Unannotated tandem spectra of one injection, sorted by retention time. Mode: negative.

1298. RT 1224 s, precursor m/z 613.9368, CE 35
434.9431 25
487.2112 69
508.1149 20
522.6891 29
525.9042 40
551.4752 22
560.8605 31
567.1656 100
577.3068 42
595.5483 31

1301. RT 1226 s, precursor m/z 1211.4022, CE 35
1122.7819 100
1189.8210 62

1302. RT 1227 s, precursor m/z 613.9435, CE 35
210.8979 33
472.1331 27
516.3759 49
551.0484 28
552.1156 20
567.8876 40
569.7582 38
596.0480 100
604.9546 30

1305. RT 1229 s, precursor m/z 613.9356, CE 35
526.2563 44
558.6855 23
561.4830 100
570.0986 78
591.0645 16
595.4442 42
599.5856 28

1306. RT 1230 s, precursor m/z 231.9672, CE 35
144.1090 5
158.9937 100
160.9752 8
186.8602 5
189.0162 39
214.9464 12

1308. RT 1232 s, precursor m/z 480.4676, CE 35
202.8889 11
318.9443 33
335.1924 12
374.9525 10
390.8391 9
392.9263 78
415.8031 26
433.6504 29
435.0730 33
436.0530 29
436.7299 16
460.9949 25
462.0165 100
463.0432 23
471.7087 44

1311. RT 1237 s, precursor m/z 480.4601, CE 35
388.4378 11
391.0635 33
433.8002 31
436.3858 14
444.9413 48
461.9263 100
462.8507 30
470.9142 56

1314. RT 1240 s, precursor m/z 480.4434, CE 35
203.1765 32
272.9398 39
330.8609 14
377.1565 14
391.6868 42
393.1810 24
395.9181 61
409.0459 52
421.0940 14
433.8417 100
436.9195 82
457.7835 49
471.7013 44

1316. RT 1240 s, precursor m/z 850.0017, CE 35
287.9899 47
775.5306 30
840.7014 100

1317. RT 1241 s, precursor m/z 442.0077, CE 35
331.9836 44
352.2591 36
379.8856 66
383.4359 78
423.9137 50
427.1314 61
427.8774 100

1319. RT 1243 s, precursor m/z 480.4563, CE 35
334.8507 6
374.7732 13
389.9128 15
418.2898 15
422.9167 21
433.7812 15
434.8586 100
436.1879 84
436.9464 14
451.4497 8
457.1611 23
460.4357 9
461.7364 39
463.1195 9

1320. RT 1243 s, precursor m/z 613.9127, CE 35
546.0290 13
567.5932 31
568.1955 14
568.9117 84
580.2796 93
590.3246 100
595.8033 60

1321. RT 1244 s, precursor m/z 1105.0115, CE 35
1058.4189 100

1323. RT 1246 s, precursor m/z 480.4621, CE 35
411.9809 9
417.3893 21
434.8111 13
457.3230 92
461.8776 44
462.9507 100
471.8998 8

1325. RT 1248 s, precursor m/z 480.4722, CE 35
289.9688 17
365.8129 63
389.8072 50
405.6640 30
408.0149 94
413.0034 52
429.7495 60
434.4642 93
435.5161 25
461.8769 100
462.6674 55

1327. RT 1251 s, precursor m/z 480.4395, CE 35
219.2075 9
348.9352 22
390.0356 13
395.4847 22
433.9264 21
436.3735 28
437.0371 11
445.6581 100
461.8429 61
463.3347 27

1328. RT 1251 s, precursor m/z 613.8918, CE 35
377.7812 34
523.5160 41
563.1759 100
567.0316 49
582.5899 34
589.7606 36
590.9908 29

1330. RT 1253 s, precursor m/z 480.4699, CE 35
185.0871 33
388.3018 41
390.0038 18
435.9888 40
462.1224 100
466.2939 14

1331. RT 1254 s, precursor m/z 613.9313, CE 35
468.0442 66
528.4785 100
539.8845 31
545.6771 38
570.6380 16
577.2928 35
595.8825 28
601.2803 90
604.4220 26
605.3160 23
606.7244 98

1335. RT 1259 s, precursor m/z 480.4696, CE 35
347.8943 77
383.9875 33
433.8989 97
434.9958 39
453.3170 23
456.7921 100
461.9015 83
463.0678 29

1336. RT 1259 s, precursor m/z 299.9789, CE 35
207.1132 18
212.0250 5
227.1494 6
231.9178 20
253.2362 19
254.0946 100
281.1237 17
282.0114 16
283.0912 14
284.0444 37
292.1375 6

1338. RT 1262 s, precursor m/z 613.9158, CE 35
499.9597 15
560.3679 31
569.8408 32
596.0211 100
604.7227 50

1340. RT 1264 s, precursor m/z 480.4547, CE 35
332.8421 36
368.9081 36
375.2043 24
418.9554 75
434.3636 100
452.4422 81
462.1153 52

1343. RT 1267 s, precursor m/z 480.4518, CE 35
281.0391 23
334.8820 17
391.1327 27
392.9664 21
396.9625 20
407.0299 13
418.9270 21
436.9258 25
450.7372 34
456.9445 26
457.8766 74
462.1387 100
472.0544 26

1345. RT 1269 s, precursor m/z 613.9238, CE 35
497.4038 10
523.9530 20
567.6945 68
570.0615 15
577.3326 16
582.6662 16
585.3365 24
590.9516 100
592.0953 19
595.6807 9

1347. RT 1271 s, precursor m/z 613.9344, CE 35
561.0485 66
569.9864 100
595.5087 76
597.1042 66

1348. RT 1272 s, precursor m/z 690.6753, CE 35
602.7496 28
628.9836 100
644.8323 35
646.4423 21
667.2657 64
672.7391 81
676.4177 87
682.0914 57

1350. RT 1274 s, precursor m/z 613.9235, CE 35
525.7476 32
528.4030 26
567.5891 100
569.3808 18
570.6992 14
595.4403 46

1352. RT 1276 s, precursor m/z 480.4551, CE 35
376.8689 21
384.1233 24
389.9499 18
397.0559 25
411.2430 52
419.5036 13
433.8585 100
436.9666 54
456.0354 42
461.6690 53
462.8102 66
470.8531 56

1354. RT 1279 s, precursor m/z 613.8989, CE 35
567.7999 87
603.7433 100

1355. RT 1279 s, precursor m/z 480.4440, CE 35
189.1793 15
209.7613 7
374.0202 21
389.9970 47
395.9115 23
437.0277 13
444.8451 12
449.3523 24
457.5175 43
461.9957 55
470.8366 100

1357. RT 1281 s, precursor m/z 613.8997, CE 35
484.1834 10
560.7971 14
567.7650 26
569.9044 12
590.5701 23
595.3944 100
596.9858 7

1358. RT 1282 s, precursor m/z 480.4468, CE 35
331.0325 24
390.1213 21
392.0871 23
392.9746 61
412.2562 34
433.7585 62
461.5394 38
465.2239 23
471.1187 100

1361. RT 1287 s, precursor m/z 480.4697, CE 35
249.0938 48
329.6592 52
408.2432 19
435.1019 37
436.1518 19
436.8864 74
443.7375 74
444.3761 100
462.8899 89
471.9843 51

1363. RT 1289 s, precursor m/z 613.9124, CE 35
507.9330 6
533.8719 10
558.7479 32
568.0351 9
569.4685 15
590.6328 6
595.6799 27
597.2519 10
598.7813 13
605.2056 100

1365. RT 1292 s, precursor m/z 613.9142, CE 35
553.3503 32
567.9412 91
568.7702 50
577.9987 100
595.8320 61
604.0989 91

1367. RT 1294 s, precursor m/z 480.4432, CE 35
360.1919 9
388.0006 15
390.1846 11
405.7783 14
434.1541 31
435.0543 66
436.4159 53
443.9284 22
450.7513 21
456.7999 100
458.3039 29
461.7987 79
462.9425 23

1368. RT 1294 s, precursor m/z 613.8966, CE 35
529.6068 45
539.6821 37
567.7809 39
569.4032 100
590.2128 87
605.1970 50

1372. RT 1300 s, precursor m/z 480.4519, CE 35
350.1210 100
401.3368 29
417.9340 58
435.1590 98
436.9503 100
454.9828 50
457.4131 53
461.7838 26
462.7600 93

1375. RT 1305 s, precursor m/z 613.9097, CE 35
528.2208 15
541.4175 50
545.7551 26
568.4378 41
595.7110 100

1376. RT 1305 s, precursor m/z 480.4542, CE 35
390.9596 25
419.1454 25
433.9633 22
434.8910 33
461.7769 100
462.8328 21
471.8139 54

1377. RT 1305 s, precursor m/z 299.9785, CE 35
199.1878 7
208.0941 18
215.9159 22
253.3029 7
254.0011 100
270.0433 6
271.9245 7
282.9003 25
283.7696 5
285.2206 6

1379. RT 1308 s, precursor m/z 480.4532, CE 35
334.1023 80
413.3534 42
419.1706 55
436.9777 100
442.1353 55
451.6935 41
461.6972 38
463.0099 56

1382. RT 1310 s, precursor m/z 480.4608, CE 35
332.1491 9
374.1071 19
388.3918 16
405.9386 13
406.9819 12
407.9883 18
408.8998 26
413.1621 14
418.8593 49
433.7963 77
434.9409 26
436.6939 19
440.5291 30
452.4823 11
461.1989 30
461.8712 100
471.4615 61

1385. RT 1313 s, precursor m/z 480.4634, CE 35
334.8300 22
367.9376 52
392.8967 22
421.0547 28
422.3622 24
434.0187 100
436.4817 28
473.8589 48

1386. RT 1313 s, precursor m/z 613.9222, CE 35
468.2058 30
486.4548 33
523.6917 39
525.8608 100
533.4001 90
567.9003 35
570.7763 66
599.0344 32
604.3047 39
605.9852 71

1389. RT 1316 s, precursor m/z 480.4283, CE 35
378.4557 33
392.3829 22
405.8236 89
408.2709 39
412.7472 83
433.8411 52
434.7901 43
462.0144 31
470.9211 19
471.7103 100

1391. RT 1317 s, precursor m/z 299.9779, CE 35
207.9774 9
215.1057 7
231.8779 15
241.2395 8
253.1563 30
254.1105 100
255.7430 50
281.7522 91
284.0810 37
285.2544 25

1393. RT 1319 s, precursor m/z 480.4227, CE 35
230.0086 20
262.8914 54
307.1651 15
388.0223 23
392.8571 21
408.7849 27
427.8673 39
434.0809 21
435.9136 20
443.7505 27
462.9185 13
471.2763 100

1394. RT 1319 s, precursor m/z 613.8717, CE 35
567.6224 73
581.5408 69
595.5640 100

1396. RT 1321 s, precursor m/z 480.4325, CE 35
219.0567 27
392.7793 16
406.7736 23
412.9046 18
418.7129 13
422.9101 24
425.9719 43
434.1349 23
434.7862 20
435.8817 45
448.2897 88
461.8469 100
462.8918 18
470.7587 51
471.9051 25

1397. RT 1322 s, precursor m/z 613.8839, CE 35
484.0636 23
526.0023 36
568.1307 25
587.9382 23
591.2981 100

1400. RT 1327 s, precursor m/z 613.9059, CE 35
523.3072 57
551.6420 81
567.2440 100
590.1850 62
595.3768 30
596.0236 42
605.1001 88

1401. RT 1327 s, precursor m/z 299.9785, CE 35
98.8835 5
205.9315 9
207.7975 5
211.7526 15
232.0579 14
242.0318 6
252.9868 18
254.0162 100
255.7201 6
257.1985 17
266.8907 6
273.1485 6
281.3481 75
281.9797 55
283.7906 31

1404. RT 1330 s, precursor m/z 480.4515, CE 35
329.9680 64
405.7250 37
408.8355 20
433.9819 35
458.4048 65
461.8503 77
467.3306 100
472.3620 55

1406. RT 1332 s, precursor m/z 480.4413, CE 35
303.8783 11
336.2213 10
414.8498 9
433.7362 31
434.8084 10
435.9780 13
441.2954 24
442.8810 26
445.8272 37
451.3086 17
457.2255 44
462.1291 100
466.2380 19
470.9941 17

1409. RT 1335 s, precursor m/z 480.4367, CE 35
371.9683 31
418.0083 35
424.0244 17
452.8243 8
457.3501 100
461.8252 69
462.7638 18

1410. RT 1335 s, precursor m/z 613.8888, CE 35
521.8922 21
567.4115 94
569.8453 29
584.7000 35
591.3820 87
596.4766 100

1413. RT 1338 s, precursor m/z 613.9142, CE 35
513.4247 100
526.2775 29
541.8348 22
550.0643 49
567.7023 75
568.4604 16
596.6662 31
599.7086 88
603.4471 43
604.6651 33

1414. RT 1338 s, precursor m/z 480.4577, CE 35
223.9681 40
332.0507 90
347.7943 93
348.9867 53
391.8620 75
409.6652 48
417.8053 62
434.1665 100
434.8744 61
461.7389 37
462.8821 40

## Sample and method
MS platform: LTQ-FT (Thermo Fisher Scientific)
Run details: blank injection
Title: LC-MS analysis of parsley
Accession: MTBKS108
